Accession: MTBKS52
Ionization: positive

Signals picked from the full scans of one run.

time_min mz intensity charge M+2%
15.25 536.531 3.1e1 - -
15.25 494.470 2.9e1 - -
15.25 656.647 9.1e0 - -
15.25 131.537 7.1e0 - -
15.25 548.536 1.7e1 - -
15.25 102.509 1.4e1 - -
15.25 593.573 1.3e1 - -
15.25 136.028 7.1e0 - -
15.27 142.994 3.5e1 - -
15.27 541.548 1.2e1 - -
15.27 500.521 8.1e0 - -
15.27 102.007 5.1e0 - -
15.28 453.789 3.5e1 - -
15.28 566.570 2.7e1 - -
15.28 520.486 1.9e1 - -
15.28 224.996 1.8e1 - -
15.28 154.972 1.6e1 - -
15.28 215.898 1.2e1 - -
15.28 692.685 8.5e0 - -
15.28 422.793 4.1e0 - -
15.29 608.624 2.8e1 - -
15.30 536.514 2.6e1 - -
15.30 578.580 2.6e1 - -
15.30 522.507 2.5e1 - -
15.30 507.278 2.4e1 - -
15.30 624.672 1.5e1 - -
15.30 672.656 1.1e1 - -
15.30 124.966 1.0e1 - -
15.30 647.630 7.1e0 - -
15.31 627.636 7.2e0 - -
15.31 146.982 3.0e1 - -
15.31 286.916 2.7e1 - -
15.31 313.912 2.3e1 - -
15.31 525.526 1.4e1 - -
15.31 468.449 1.3e1 - -
15.32 554.563 2.3e1 - -
15.32 313.277 1.7e1 - -
15.32 302.911 1.3e1 - -
15.33 113.521 1.6e1 - -
15.33 577.549 1.5e1 - -
